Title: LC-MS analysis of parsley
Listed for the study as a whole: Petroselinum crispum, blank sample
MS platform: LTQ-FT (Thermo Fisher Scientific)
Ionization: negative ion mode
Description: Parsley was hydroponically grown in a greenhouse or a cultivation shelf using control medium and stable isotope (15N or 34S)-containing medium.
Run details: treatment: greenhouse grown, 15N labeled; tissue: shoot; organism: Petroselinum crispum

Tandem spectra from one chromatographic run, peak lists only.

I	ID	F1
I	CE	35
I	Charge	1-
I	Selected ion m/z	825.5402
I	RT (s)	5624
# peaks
541.235 <2>; 765.409 <100>; 779.481 <6>; 781.017 <3>; 789.509 <3>
793.243 <2>; 804.984 <4>; 807.442 <8>
END

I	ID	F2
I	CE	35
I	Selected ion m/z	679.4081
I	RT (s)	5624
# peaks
211.168 <100>; 249.229 <59>; 253.269 <5>; 407.254 <6>; 429.314 <40>
447.316 <48>; 450.766 <7>; 471.425 <5>; 485.229 <13>; 515.294 <9>
527.332 <5>; 563.384 <8>; 575.002 <5>; 590.266 <5>; 593.262 <4>
605.085 <6>; 606.232 <4>; 616.942 <6>; 621.497 <8>; 633.253 <8>
635.108 <83>; 661.419 <31>
END

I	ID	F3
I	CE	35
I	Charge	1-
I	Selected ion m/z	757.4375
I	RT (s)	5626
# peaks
372.438 <3>; 396.842 <3>; 429.029 <2>; 433.479 <3>; 597.497 <11>
604.820 <3>; 657.411 <4>; 668.968 <6>; 672.904 <4>; 679.124 <100>
685.742 <3>; 693.397 <3>; 696.470 <9>; 701.706 <5>; 702.724 <3>
711.445 <4>; 713.680 <2>; 719.218 <2>; 721.385 <2>; 737.211 <3>
738.479 <3>; 739.677 <12>
END

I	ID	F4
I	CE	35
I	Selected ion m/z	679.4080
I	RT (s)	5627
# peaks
211.206 <100>; 249.284 <52>; 253.108 <7>; 255.138 <4>; 343.117 <7>
415.504 <20>; 429.347 <46>; 447.243 <36>; 485.182 <16>; 511.371 <4>
557.489 <13>; 575.443 <5>; 605.508 <7>; 616.587 <5>; 617.799 <4>
633.564 <12>; 635.169 <43>; 643.484 <8>; 651.006 <6>; 659.187 <10>
660.272 <6>; 661.447 <30>
END

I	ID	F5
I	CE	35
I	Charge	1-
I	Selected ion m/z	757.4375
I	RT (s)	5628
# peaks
239.239 <7>; 281.703 <5>; 328.316 <5>; 428.479 <22>; 475.469 <13>
481.517 <6>; 483.121 <11>; 487.688 <8>; 513.341 <7>; 520.932 <5>
522.243 <11>; 669.298 <10>; 670.472 <14>; 679.734 <15>; 680.368 <100>
708.617 <5>; 712.055 <54>; 712.667 <42>; 722.542 <5>; 724.480 <10>
740.254 <39>; 742.575 <11>
END

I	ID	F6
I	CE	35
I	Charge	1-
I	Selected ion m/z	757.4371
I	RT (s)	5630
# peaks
211.243 <3>; 232.274 <12>; 284.245 <4>; 291.313 <4>; 293.254 <2>
410.971 <4>; 553.107 <14>; 561.329 <10>; 654.440 <9>; 679.202 <9>
680.218 <100>; 694.406 <5>; 699.651 <8>; 704.827 <9>; 710.667 <4>
712.085 <60>; 712.748 <69>; 713.369 <3>; 718.824 <4>; 725.957 <2>
740.411 <21>
END

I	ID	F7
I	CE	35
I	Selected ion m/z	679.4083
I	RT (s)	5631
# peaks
211.184 <100>; 249.160 <57>; 409.380 <5>; 415.270 <7>; 429.336 <60>
447.338 <50>; 484.882 <4>; 497.235 <5>; 557.500 <6>; 573.691 <5>
587.424 <6>; 593.017 <10>; 605.243 <19>; 619.461 <8>; 633.158 <11>
634.994 <45>; 635.613 <8>; 639.040 <5>; 647.656 <6>; 649.565 <13>
659.007 <5>; 661.137 <27>
END

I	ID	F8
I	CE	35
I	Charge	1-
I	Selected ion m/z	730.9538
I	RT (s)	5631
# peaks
219.021 <51>; 268.984 <80>; 280.914 <100>; 285.148 <43>; 330.940 <88>
369.195 <62>; 422.502 <44>; 431.139 <90>; 460.558 <36>; 475.168 <50>
485.139 <50>; 493.389 <41>; 562.863 <48>; 581.027 <77>; 608.781 <77>
643.820 <64>; 660.345 <43>; 663.233 <81>; 676.237 <43>; 686.839 <52>
712.823 <85>; 713.690 <39>
END

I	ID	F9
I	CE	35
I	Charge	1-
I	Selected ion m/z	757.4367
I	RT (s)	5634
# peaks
344.121 <5>; 382.047 <4>; 383.415 <3>; 428.040 <8>; 430.212 <6>
474.313 <4>; 523.008 <4>; 626.290 <6>; 672.937 <6>; 673.965 <7>
680.107 <52>; 682.409 <3>; 684.446 <3>; 690.392 <4>; 700.330 <8>
712.503 <100>; 714.359 <5>; 719.168 <7>; 729.408 <5>; 737.961 <3>
740.573 <7>; 741.647 <3>
END

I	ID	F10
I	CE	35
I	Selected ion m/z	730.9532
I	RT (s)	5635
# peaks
218.998 <36>; 230.961 <15>; 279.305 <38>; 280.988 <27>; 318.986 <29>
331.147 <93>; 331.833 <27>; 380.850 <100>; 407.174 <18>; 431.027 <71>
463.398 <25>; 495.483 <23>; 531.105 <34>; 570.353 <20>; 671.693 <15>
681.286 <16>; 683.775 <43>; 685.574 <32>; 686.872 <41>; 687.734 <19>
712.369 <45>; 713.824 <21>
END

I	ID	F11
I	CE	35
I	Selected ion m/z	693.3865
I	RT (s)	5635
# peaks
207.200 <15>; 225.188 <28>; 249.269 <12>; 255.215 <8>; 279.279 <6>
289.325 <6>; 299.370 <5>; 342.886 <9>; 429.663 <5>; 443.247 <60>
457.118 <6>; 461.339 <100>; 495.752 <6>; 559.078 <8>; 595.399 <5>
603.597 <5>; 633.491 <13>; 647.171 <11>; 648.002 <6>; 650.404 <7>
674.765 <20>; 675.573 <14>
END

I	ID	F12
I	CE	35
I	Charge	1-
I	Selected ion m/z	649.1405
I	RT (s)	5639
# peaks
293.241 <2>; 326.362 <2>; 389.456 <5>; 419.451 <4>; 445.260 <3>
455.344 <4>; 479.306 <4>; 493.724 <3>; 534.759 <3>; 555.419 <3>
572.095 <4>; 588.999 <2>; 589.697 <4>; 592.434 <3>; 593.343 <5>
603.477 <4>; 604.625 <15>; 605.308 <100>; 613.511 <5>; 616.170 <5>
630.555 <6>; 631.334 <17>
END

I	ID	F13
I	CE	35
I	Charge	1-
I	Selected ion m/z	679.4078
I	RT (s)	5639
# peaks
211.110 <100>; 212.218 <24>; 219.052 <12>; 249.230 <59>; 250.155 <22>
281.290 <10>; 285.253 <10>; 331.026 <12>; 381.156 <13>; 429.742 <39>
430.467 <13>; 443.682 <7>; 444.493 <7>; 447.010 <20>; 448.192 <67>
485.401 <10>; 619.654 <24>; 633.588 <10>; 636.199 <38>; 645.385 <8>
661.628 <58>; 662.635 <22>
END

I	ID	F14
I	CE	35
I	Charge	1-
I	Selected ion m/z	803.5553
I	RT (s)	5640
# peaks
279.119 <3>; 573.662 <3>; 742.850 <12>; 743.474 <100>; 757.186 <5>
759.560 <4>; 784.821 <3>; 785.811 <6>
END

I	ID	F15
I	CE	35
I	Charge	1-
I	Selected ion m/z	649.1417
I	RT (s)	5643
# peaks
241.089 <3>; 255.177 <4>; 431.654 <3>; 451.778 <3>; 455.478 <4>
479.458 <11>; 503.225 <4>; 519.209 <3>; 529.123 <5>; 546.752 <4>
561.253 <5>; 573.246 <7>; 587.786 <5>; 588.561 <7>; 593.635 <4>
603.084 <4>; 605.251 <100>; 613.660 <5>; 630.435 <4>; 631.044 <7>
631.692 <16>; 633.577 <8>
END

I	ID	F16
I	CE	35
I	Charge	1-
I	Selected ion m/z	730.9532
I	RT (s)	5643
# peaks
280.911 <59>; 331.114 <40>; 332.174 <23>; 357.215 <29>; 380.916 <100>
411.442 <25>; 431.141 <49>; 476.411 <17>; 480.192 <17>; 540.290 <21>
552.653 <18>; 560.608 <45>; 580.995 <42>; 609.867 <33>; 659.537 <22>
662.211 <38>; 665.159 <23>; 688.934 <22>; 698.049 <22>; 711.276 <45>
712.746 <41>; 715.180 <24>
END

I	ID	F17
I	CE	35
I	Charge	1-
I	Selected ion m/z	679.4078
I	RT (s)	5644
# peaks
211.186 <87>; 212.248 <39>; 249.247 <100>; 250.274 <32>; 349.985 <14>
381.077 <10>; 416.404 <19>; 429.183 <48>; 430.202 <31>; 443.416 <8>
447.291 <40>; 448.215 <30>; 481.041 <10>; 558.449 <17>; 593.378 <13>
596.795 <9>; 616.481 <14>; 634.167 <17>; 636.101 <40>; 661.474 <12>
662.494 <21>; 665.221 <11>
END

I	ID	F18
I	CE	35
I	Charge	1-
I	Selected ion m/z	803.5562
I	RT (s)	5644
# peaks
479.365 <2>; 522.953 <3>; 553.248 <3>; 559.323 <3>; 567.519 <6>
667.740 <3>; 743.400 <100>; 745.948 <2>; 756.869 <7>; 757.480 <4>
785.407 <5>
END

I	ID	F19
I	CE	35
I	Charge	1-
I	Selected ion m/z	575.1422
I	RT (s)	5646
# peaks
243.886 <3>; 457.224 <4>; 478.189 <2>; 486.921 <3>; 500.993 <16>
507.194 <4>; 519.234 <7>; 520.381 <4>; 528.988 <4>; 530.999 <100>
555.148 <2>; 556.618 <4>; 557.404 <3>
END

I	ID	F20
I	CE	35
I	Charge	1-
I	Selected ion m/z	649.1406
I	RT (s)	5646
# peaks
340.209 <5>; 385.321 <3>; 409.109 <4>; 442.180 <4>; 481.531 <3>
497.375 <11>; 501.396 <7>; 503.354 <4>; 561.440 <4>; 562.844 <3>
572.648 <6>; 573.523 <12>; 587.878 <4>; 589.432 <4>; 591.190 <5>
602.953 <8>; 603.605 <8>; 605.208 <100>; 612.509 <3>; 613.291 <4>
623.429 <6>; 630.988 <36>
END

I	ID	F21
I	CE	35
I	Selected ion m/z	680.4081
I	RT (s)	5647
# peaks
211.190 <100>; 212.252 <52>; 231.212 <8>; 235.005 <8>; 249.223 <47>
250.301 <31>; 281.028 <22>; 331.083 <16>; 381.167 <18>; 429.265 <31>
430.239 <55>; 447.377 <42>; 448.294 <47>; 484.977 <15>; 486.058 <20>
558.291 <20>; 614.920 <8>; 616.404 <17>; 634.197 <13>; 636.274 <17>
661.726 <44>; 662.788 <9>
END

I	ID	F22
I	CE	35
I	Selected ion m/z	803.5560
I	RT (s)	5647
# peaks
279.279 <3>; 663.642 <2>; 725.669 <3>; 743.410 <100>; 757.270 <4>
784.511 <3>; 785.599 <9>; 786.404 <5>
END

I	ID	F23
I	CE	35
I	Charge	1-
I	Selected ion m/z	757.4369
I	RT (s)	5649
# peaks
249.239 <3>; 312.308 <3>; 447.396 <2>; 666.056 <3>; 666.952 <5>
679.168 <100>; 692.533 <3>; 693.524 <3>; 702.579 <4>; 710.078 <12>
710.923 <2>; 737.256 <2>
END

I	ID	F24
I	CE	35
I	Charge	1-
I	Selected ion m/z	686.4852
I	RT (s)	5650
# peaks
255.314 <25>; 256.281 <11>; 279.288 <100>; 423.229 <15>; 424.353 <10>
667.179 <3>; 668.230 <3>
END

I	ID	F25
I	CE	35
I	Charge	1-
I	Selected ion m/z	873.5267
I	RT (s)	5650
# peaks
489.434 <2>; 542.823 <2>; 564.988 <3>; 637.535 <4>; 717.252 <2>
768.283 <3>; 769.271 <2>; 812.605 <3>; 813.442 <100>; 827.503 <38>
829.123 <7>
END

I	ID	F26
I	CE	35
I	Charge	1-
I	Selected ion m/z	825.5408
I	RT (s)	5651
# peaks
269.036 <36>; 352.790 <2>; 401.203 <4>; 425.269 <2>; 443.129 <3>
495.205 <4>; 545.131 <16>; 547.378 <4>; 563.122 <16>; 564.362 <4>
693.449 <23>; 740.974 <5>; 765.514 <100>; 779.510 <10>; 780.835 <11>
787.432 <10>; 789.054 <5>; 789.791 <12>; 790.624 <4>; 805.045 <14>
806.260 <2>; 807.343 <6>
END

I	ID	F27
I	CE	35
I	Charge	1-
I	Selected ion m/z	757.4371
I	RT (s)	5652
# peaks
249.259 <3>; 501.564 <3>; 667.266 <2>; 679.072 <100>; 701.548 <3>
710.449 <6>; 711.322 <8>; 713.715 <7>; 734.373 <3>; 739.480 <5>
END

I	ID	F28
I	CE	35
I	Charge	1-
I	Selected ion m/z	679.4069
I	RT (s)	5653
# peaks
211.126 <100>; 249.193 <58>; 252.984 <7>; 293.002 <4>; 387.699 <3>
415.472 <18>; 425.694 <4>; 429.174 <61>; 443.156 <6>; 447.236 <51>
484.969 <15>; 595.287 <6>; 597.708 <4>; 615.066 <7>; 619.153 <8>
631.346 <4>; 633.296 <18>; 635.149 <39>; 643.659 <8>; 651.382 <6>
652.065 <4>; 661.421 <20>
END

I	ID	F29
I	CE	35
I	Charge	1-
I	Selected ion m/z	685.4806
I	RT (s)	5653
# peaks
255.244 <36>; 279.241 <100>; 280.301 <34>; 423.144 <20>; 424.224 <7>
668.460 <2>
END

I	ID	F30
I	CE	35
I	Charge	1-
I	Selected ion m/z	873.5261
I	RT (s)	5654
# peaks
325.376 <3>; 477.364 <2>; 515.578 <2>; 607.641 <2>; 767.167 <5>
769.328 <2>; 793.384 <2>; 808.899 <4>; 813.409 <100>; 819.141 <3>
827.228 <30>; 827.850 <3>; 829.527 <3>; 835.489 <4>; 850.414 <3>
855.037 <4>; 855.835 <5>
END

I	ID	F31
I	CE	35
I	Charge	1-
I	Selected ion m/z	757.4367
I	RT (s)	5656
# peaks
370.129 <3>; 500.342 <3>; 507.379 <2>; 508.604 <2>; 603.226 <3>
637.315 <3>; 673.316 <6>; 679.163 <100>; 688.831 <2>; 693.079 <3>
711.399 <3>; 712.838 <5>; 736.629 <3>; 739.222 <2>; 749.409 <4>
END

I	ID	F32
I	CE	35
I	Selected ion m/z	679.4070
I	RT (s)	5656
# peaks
211.164 <100>; 249.190 <73>; 253.197 <3>; 374.160 <4>; 399.349 <3>
415.339 <10>; 428.477 <3>; 429.375 <45>; 443.318 <6>; 447.269 <47>
451.083 <4>; 485.345 <8>; 547.180 <3>; 557.319 <3>; 575.438 <7>
592.946 <8>; 615.307 <10>; 632.328 <4>; 633.449 <6>; 635.137 <34>
643.081 <3>; 661.103 <19>
END

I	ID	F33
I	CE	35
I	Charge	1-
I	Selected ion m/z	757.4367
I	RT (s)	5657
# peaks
260.707 <6>; 278.190 <7>; 279.923 <10>; 393.483 <5>; 424.430 <6>
477.059 <5>; 481.277 <4>; 589.765 <6>; 595.623 <4>; 611.339 <5>
646.062 <6>; 671.526 <3>; 679.414 <26>; 680.284 <100>; 692.547 <8>
712.482 <94>; 714.694 <20>; 721.273 <3>; 721.939 <3>; 726.086 <4>
731.729 <7>; 740.638 <9>
END

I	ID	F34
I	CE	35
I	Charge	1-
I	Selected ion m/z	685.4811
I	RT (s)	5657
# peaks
255.245 <41>; 279.258 <100>; 280.274 <37>; 423.353 <13>; 424.280 <9>
668.473 <5>
END

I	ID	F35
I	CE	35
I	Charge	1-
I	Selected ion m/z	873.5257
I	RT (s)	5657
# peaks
293.062 <4>; 592.448 <3>; 657.065 <2>; 657.704 <2>; 681.570 <3>
768.881 <3>; 813.505 <100>; 819.545 <2>; 826.730 <10>; 827.391 <68>
829.020 <16>; 855.532 <3>
END

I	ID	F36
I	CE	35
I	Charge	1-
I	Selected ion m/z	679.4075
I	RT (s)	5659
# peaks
211.171 <100>; 249.279 <75>; 253.156 <5>; 396.951 <2>; 415.341 <9>
429.247 <30>; 447.248 <48>; 484.911 <10>; 499.236 <2>; 533.688 <3>
557.149 <4>; 591.189 <3>; 592.763 <4>; 605.541 <6>; 615.118 <7>
619.799 <3>; 633.306 <5>; 635.262 <25>; 660.443 <4>; 661.554 <18>
END

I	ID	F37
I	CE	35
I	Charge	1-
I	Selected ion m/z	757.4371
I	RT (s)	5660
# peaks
312.143 <6>; 394.298 <4>; 409.106 <5>; 428.360 <5>; 473.184 <8>
478.086 <3>; 502.441 <6>; 509.562 <4>; 520.777 <5>; 527.993 <7>
595.280 <9>; 662.525 <7>; 673.364 <3>; 674.127 <9>; 676.747 <4>
679.690 <12>; 680.308 <100>; 705.257 <6>; 712.592 <70>; 721.963 <7>
736.919 <5>; 740.375 <14>
END

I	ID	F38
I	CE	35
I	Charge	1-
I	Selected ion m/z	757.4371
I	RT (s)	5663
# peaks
249.020 <3>; 395.801 <4>; 413.201 <7>; 427.198 <3>; 439.449 <6>
480.517 <5>; 538.873 <7>; 566.309 <6>; 584.003 <9>; 604.907 <6>
615.614 <10>; 678.832 <10>; 679.982 <85>; 686.333 <5>; 694.500 <23>
698.502 <6>; 712.568 <100>; 713.713 <20>; 714.755 <10>; 716.050 <5>
724.470 <2>; 738.155 <24>
END

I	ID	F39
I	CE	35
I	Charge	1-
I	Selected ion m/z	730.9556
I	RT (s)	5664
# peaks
231.136 <43>; 269.231 <59>; 309.264 <26>; 311.388 <21>; 319.186 <48>
331.025 <65>; 431.125 <59>; 454.534 <25>; 459.376 <23>; 469.028 <91>
480.919 <35>; 495.542 <35>; 507.351 <21>; 530.987 <57>; 581.066 <29>
590.410 <100>; 671.742 <34>; 677.343 <48>; 712.336 <20>; 713.335 <69>
713.967 <33>; 714.638 <43>
END

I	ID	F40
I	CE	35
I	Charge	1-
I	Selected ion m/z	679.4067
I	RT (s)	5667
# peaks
211.114 <100>; 212.208 <44>; 249.217 <66>; 331.093 <7>; 402.115 <6>
415.449 <19>; 416.492 <8>; 429.162 <23>; 430.262 <35>; 430.881 <6>
441.370 <5>; 447.238 <41>; 448.178 <31>; 485.028 <14>; 486.240 <9>
616.422 <6>; 617.883 <16>; 633.556 <10>; 634.341 <11>; 636.448 <9>
661.842 <8>; 662.598 <22>
END

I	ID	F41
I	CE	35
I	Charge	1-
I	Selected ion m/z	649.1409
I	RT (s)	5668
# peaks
227.118 <2>; 269.054 <4>; 379.743 <2>; 459.419 <3>; 497.239 <6>
505.260 <3>; 515.449 <3>; 561.697 <2>; 589.558 <3>; 594.857 <6>
603.581 <3>; 605.323 <100>; 613.446 <5>; 630.761 <8>; 631.581 <17>
END

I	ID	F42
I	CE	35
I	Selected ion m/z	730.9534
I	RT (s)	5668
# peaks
269.007 <25>; 281.037 <52>; 319.007 <22>; 331.154 <100>; 380.926 <51>
457.066 <14>; 461.864 <14>; 477.722 <18>; 480.857 <20>; 513.297 <30>
524.347 <18>; 531.184 <47>; 543.794 <26>; 627.474 <18>; 662.007 <29>
662.645 <24>; 678.212 <31>; 681.651 <14>; 687.760 <39>; 694.774 <18>
713.215 <15>; 714.930 <20>
END

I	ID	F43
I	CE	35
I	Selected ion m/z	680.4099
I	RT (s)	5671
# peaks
211.132 <100>; 212.216 <27>; 235.151 <4>; 249.252 <82>; 250.306 <21>
253.191 <12>; 280.863 <8>; 369.126 <4>; 380.979 <5>; 415.482 <13>
416.399 <5>; 429.283 <37>; 430.289 <29>; 447.203 <57>; 448.246 <29>
485.155 <12>; 486.094 <4>; 605.403 <3>; 634.665 <4>; 636.260 <6>
661.558 <11>; 662.539 <8>
END

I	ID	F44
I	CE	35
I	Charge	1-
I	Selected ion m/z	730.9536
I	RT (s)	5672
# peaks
219.139 <32>; 281.069 <79>; 325.393 <49>; 331.304 <43>; 381.109 <44>
427.328 <33>; 431.129 <98>; 463.539 <59>; 469.938 <33>; 477.320 <30>
481.079 <44>; 511.276 <100>; 546.329 <37>; 581.358 <40>; 657.812 <80>
666.089 <34>; 672.671 <33>; 686.818 <75>; 691.362 <81>; 700.624 <37>
712.894 <68>; 715.638 <34>
END

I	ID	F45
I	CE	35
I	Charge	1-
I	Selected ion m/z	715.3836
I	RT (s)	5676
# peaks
211.198 <2>; 249.301 <7>; 279.304 <9>; 401.347 <5>; 428.862 <4>
443.070 <2>; 445.380 <3>; 461.072 <9>; 461.713 <10>; 485.758 <3>
520.961 <3>; 567.313 <3>; 571.253 <4>; 615.596 <4>; 655.261 <8>
666.626 <3>; 669.192 <8>; 678.494 <5>; 679.218 <100>; 696.990 <3>
697.698 <4>; 699.601 <64>
END

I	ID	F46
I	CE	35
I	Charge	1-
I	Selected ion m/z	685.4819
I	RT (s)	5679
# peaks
279.271 <100>; 280.274 <18>; 423.306 <10>; 424.396 <4>; 447.252 <2>
END

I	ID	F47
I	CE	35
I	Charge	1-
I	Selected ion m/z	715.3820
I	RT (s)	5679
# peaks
211.170 <7>; 223.202 <3>; 249.061 <3>; 371.131 <3>; 385.277 <2>
395.487 <3>; 429.279 <3>; 447.363 <9>; 461.327 <22>; 465.518 <4>
484.808 <2>; 563.251 <3>; 670.994 <4>; 679.272 <100>; 696.931 <5>
697.632 <2>; 699.580 <51>
END

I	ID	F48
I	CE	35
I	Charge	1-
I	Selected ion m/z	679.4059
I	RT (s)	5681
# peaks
211.091 <100>; 249.213 <81>; 253.115 <8>; 415.347 <11>; 429.239 <49>
443.365 <3>; 447.150 <61>; 484.960 <9>; 635.124 <5>; 661.479 <3>
END

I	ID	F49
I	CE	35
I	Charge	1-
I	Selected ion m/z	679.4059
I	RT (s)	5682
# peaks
211.075 <100>; 212.170 <41>; 213.198 <11>; 249.222 <64>; 250.173 <51>
251.174 <15>; 253.115 <12>; 307.278 <7>; 415.398 <12>; 416.328 <19>
417.331 <8>; 429.317 <28>; 430.177 <48>; 431.201 <18>; 447.042 <18>
448.165 <29>; 449.231 <33>; 486.179 <9>; 617.013 <8>; 637.209 <12>
662.439 <10>; 663.421 <25>
END

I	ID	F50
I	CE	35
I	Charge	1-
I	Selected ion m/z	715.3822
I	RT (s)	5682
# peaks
211.147 <8>; 249.192 <9>; 429.212 <5>; 445.281 <2>; 461.347 <13>
463.134 <3>; 485.186 <4>; 669.229 <4>; 671.173 <3>; 679.196 <100>
699.690 <32>
END

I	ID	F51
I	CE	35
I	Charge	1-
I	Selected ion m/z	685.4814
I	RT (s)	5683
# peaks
255.285 <35>; 256.307 <8>; 279.280 <100>; 280.302 <27>; 423.170 <15>
423.909 <3>; 424.522 <2>; 668.587 <2>
END

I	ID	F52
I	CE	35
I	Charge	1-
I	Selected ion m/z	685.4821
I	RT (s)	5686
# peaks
255.283 <26>; 256.300 <8>; 279.254 <100>; 280.258 <38>; 423.409 <15>
424.316 <6>; 625.268 <2>; 667.816 <4>
END

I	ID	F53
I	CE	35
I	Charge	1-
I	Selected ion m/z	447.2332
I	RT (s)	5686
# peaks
183.211 <2>; 211.188 <70>; 253.143 <17>; 279.268 <100>; 429.199 <5>
END

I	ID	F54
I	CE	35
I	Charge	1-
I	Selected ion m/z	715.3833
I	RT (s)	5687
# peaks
309.364 <3>; 368.206 <2>; 386.293 <2>; 446.946 <6>; 448.307 <4>
461.339 <37>; 462.724 <4>; 485.317 <3>; 548.079 <2>; 631.749 <4>
656.172 <2>; 669.773 <4>; 673.240 <7>; 679.095 <40>; 680.233 <100>
695.977 <3>; 697.533 <6>; 698.638 <15>; 699.637 <66>; 700.638 <48>
END

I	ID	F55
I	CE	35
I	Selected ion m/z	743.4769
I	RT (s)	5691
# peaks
277.244 <5>; 412.484 <5>; 413.282 <3>; 483.319 <4>; 507.358 <100>
END

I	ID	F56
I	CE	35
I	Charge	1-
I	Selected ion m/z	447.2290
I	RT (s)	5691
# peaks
183.191 <4>; 211.185 <97>; 253.202 <23>; 279.220 <100>; 429.230 <3>
END

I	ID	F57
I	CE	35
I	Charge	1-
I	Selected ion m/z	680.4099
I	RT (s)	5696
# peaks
211.149 <100>; 249.263 <77>; 253.165 <8>; 415.419 <27>; 416.444 <3>
429.303 <53>; 443.315 <6>; 447.232 <60>; 461.437 <2>; 485.039 <13>
661.464 <3>
END

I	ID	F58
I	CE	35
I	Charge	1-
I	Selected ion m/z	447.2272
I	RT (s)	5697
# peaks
211.128 <100>; 253.104 <20>; 279.276 <81>
END

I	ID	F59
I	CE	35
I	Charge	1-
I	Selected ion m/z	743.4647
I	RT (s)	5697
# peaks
255.231 <3>; 277.273 <7>; 279.329 <15>; 412.280 <4>; 415.284 <3>
483.336 <4>; 507.368 <100>; 724.608 <3>
END

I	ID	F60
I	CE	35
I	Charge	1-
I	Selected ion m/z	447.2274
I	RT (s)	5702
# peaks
183.187 <2>; 211.110 <100>; 253.205 <25>; 279.261 <75>
END
